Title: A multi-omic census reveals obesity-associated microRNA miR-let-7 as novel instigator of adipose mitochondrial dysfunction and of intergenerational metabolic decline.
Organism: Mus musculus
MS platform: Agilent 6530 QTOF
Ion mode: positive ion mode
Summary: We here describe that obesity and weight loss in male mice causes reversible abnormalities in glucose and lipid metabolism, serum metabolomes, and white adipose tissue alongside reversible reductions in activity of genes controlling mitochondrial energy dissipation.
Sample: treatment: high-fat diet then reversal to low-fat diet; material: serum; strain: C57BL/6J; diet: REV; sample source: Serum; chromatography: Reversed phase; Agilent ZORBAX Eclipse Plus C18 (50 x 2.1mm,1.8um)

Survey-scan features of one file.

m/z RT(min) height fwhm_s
176.042 1.00 2.7e3 3
493.039 1.00 2.2e3 3
276.120 1.00 2.1e3 4
315.166 1.00 1.6e3 2
165.094 1.00 1.1e3 2
450.073 1.00 9.8e2 3
191.149 1.00 8.2e2 3
471.058 1.01 2.3e3 4
285.128 1.01 2.1e3 2
533.275 1.01 1.1e3 2
334.122 1.01 9.4e2 1
330.754 1.01 9.1e2 7
261.008 1.01 3.1e3 2
90.056 1.01 3.1e3 4
181.018 1.01 1.8e3 4
137.067 1.01 1.3e3 5
298.102 1.01 1.1e3 3
264.146 1.01 1.0e3 3
272.797 1.01 1.0e3 4
138.053 1.02 3.4e3 3
115.039 1.02 2.9e3 3
58.066 1.02 2.3e3 3
160.034 1.02 7.7e2 2
394.895 1.02 6.9e2 5
104.070 1.02 4.2e3 4
206.044 1.02 1.2e3 2
380.930 1.02 1.2e3 3
178.057 1.02 7.0e2 4
344.982 1.03 1.4e3 2
244.080 1.03 1.2e3 3
212.841 1.03 9.9e2 11
228.020 1.03 7.5e2 2
257.075 1.03 3.2e3 3
176.112 1.03 1.4e3 2
258.822 1.03 1.3e3 3
258.107 1.03 9.9e2 4
191.042 1.04 2.7e3 5
198.089 1.04 2.7e3 5
159.109 1.04 1.1e3 3
121.168 1.04 1.1e3 3
490.657 1.04 1.0e3 6
173.040 1.04 9.9e2 4
209.021 1.04 8.2e2 3
488.658 1.04 7.7e2 3
185.963 1.04 7.6e2 2
188.129 1.05 2.3e3 4
280.842 1.05 1.7e3 5
273.049 1.05 1.7e3 4
344.984 1.05 1.6e3 7
380.213 1.05 1.4e3 2
520.853 1.05 1.0e3 5
369.004 1.05 9.7e2 4
98.059 1.05 9.3e2 5
296.815 1.05 9.2e2 3
287.120 1.05 7.8e2 3
265.138 1.05 4.0e3 3
144.066 1.05 3.9e3 3
129.077 1.05 3.3e3 2
222.880 1.05 2.4e3 6
402.942 1.05 1.8e3 5
189.155 1.05 1.6e3 4
351.178 1.05 1.2e3 2
279.187 1.05 9.0e2 3
247.127 1.05 8.3e2 2
197.097 1.05 7.8e2 7
334.943 1.05 7.0e2 2
488.652 1.05 7.0e2 3
548.610 1.05 6.9e2 2
347.026 1.06 1.5e3 4
231.137 1.06 1.1e3 2
369.009 1.06 1.1e3 4
396.211 1.06 9.9e2 3
245.076 1.06 7.9e2 3
456.710 1.06 7.8e2 4
390.711 1.06 7.6e2 5
520.861 1.06 7.2e2 4
959.975 1.06 7.1e2 3
155.059 1.06 2.3e3 6
518.856 1.06 9.2e2 6
312.786 1.06 8.3e2 6
190.144 1.07 4.0e3 2
180.122 1.07 3.8e3 2
121.139 1.07 1.8e3 3
180.898 1.07 1.6e3 7
282.838 1.07 1.3e3 6
924.011 1.07 1.0e3 9
272.792 1.07 9.8e2 3
404.938 1.07 9.6e2 6
208.890 1.07 8.7e2 9
285.901 1.07 7.5e2 4
223.095 1.07 6.9e2 3
192.032 1.07 8.6e2 5
120.987 1.08 1.7e3 2
206.894 1.08 1.2e3 5
224.876 1.08 9.1e2 6
270.798 1.08 8.7e2 11
398.753 1.08 7.8e2 2
225.035 1.08 3.3e3 9
150.112 1.08 2.2e3 3
90.977 1.08 2.0e3 6
134.077 1.08 1.1e3 3
338.798 1.08 8.5e2 7
224.125 1.08 6.9e2 5
119.016 1.09 2.8e3 4
259.094 1.09 1.8e3 2
271.040 1.09 1.6e3 7
104.218 1.09 1.1e3 4
529.935 1.10 1.5e3 4
130.119 1.10 1.3e3 5
135.002 1.10 7.9e2 4
151.045 1.10 7.7e2 6
507.951 1.10 2.9e3 3
408.008 1.10 2.7e3 1
490.003 1.10 1.9e3 5
185.043 1.10 1.4e3 7
121.172 1.10 1.1e3 2
625.864 1.10 1.0e3 3
567.912 1.10 1.0e3 3
960.966 1.10 9.4e2 2
649.874 1.10 8.0e2 3
717.115 1.11 2.8e3 2
572.096 1.11 2.8e3 3
761.078 1.11 2.3e3 2
739.097 1.11 2.3e3 2
511.986 1.11 2.2e3 5
533.961 1.11 1.7e3 3
695.133 1.11 1.4e3 3
565.913 1.11 1.2e3 2
217.118 1.11 9.9e2 4
142.045 1.11 9.6e2 3
128.104 1.11 7.5e2 3
346.195 1.11 7.3e2 3
156.075 1.11 2.4e3 6
414.017 1.11 1.8e3 3
165.012 1.11 1.7e3 4
189.159 1.11 1.6e3 4
533.968 1.11 1.5e3 3
484.277 1.11 1.3e3 5
142.050 1.11 1.1e3 3
591.921 1.11 1.1e3 3
523.926 1.11 1.1e3 2
280.848 1.12 7.6e2 2
525.937 1.12 7.4e2 4
450.990 1.12 8.9e2 4
186.073 1.12 8.0e2 3
282.049 1.13 3.5e3 3
185.039 1.13 1.4e3 6
64.082 1.13 1.2e3 8
465.150 1.13 9.9e2 4
206.150 1.13 9.0e2 5
430.009 1.13 9.0e2 5
361.169 1.13 7.8e2 3
472.201 1.13 7.5e2 2
113.021 1.13 7.4e2 3
357.152 1.13 2.5e3 3
509.161 1.13 1.7e3 2
375.163 1.13 1.3e3 4
198.093 1.13 1.3e3 14
197.053 1.13 1.3e3 3
468.008 1.13 8.9e2 3
142.942 1.14 4.1e3 20
349.167 1.14 2.1e3 3
247.166 1.14 1.9e3 2
174.087 1.14 1.2e3 2
127.041 1.14 9.7e2 2
324.035 1.14 9.6e2 3
192.033 1.14 2.3e3 4
130.081 1.14 1.9e3 6
174.150 1.14 1.6e3 3
191.041 1.14 1.4e3 4
570.013 1.14 9.3e2 2
166.086 1.14 8.2e2 2
231.169 1.15 2.0e3 2
196.099 1.15 1.8e3 2
258.110 1.15 1.3e3 5
527.971 1.15 9.7e2 4
158.118 1.15 8.7e2 2
236.998 1.16 2.3e3 2
323.006 1.16 1.6e3 7
375.055 1.16 1.5e3 2
141.065 1.16 1.5e3 2
397.032 1.16 8.8e2 3
350.067 1.16 7.8e2 3
408.027 1.16 3.4e3 3
258.936 1.16 2.7e3 3
334.995 1.16 2.6e3 3
381.037 1.16 1.8e3 3
356.977 1.16 1.8e3 2
215.017 1.16 1.5e3 7
298.946 1.16 1.4e3 4
527.982 1.16 1.2e3 3
586.008 1.16 1.1e3 4
588.086 1.16 1.1e3 3
274.909 1.16 9.8e2 4
394.922 1.16 7.4e2 2
248.113 1.17 2.5e3 3
157.012 1.17 2.2e3 2
393.020 1.17 1.8e3 3
320.939 1.17 1.7e3 2
564.029 1.17 1.5e3 3
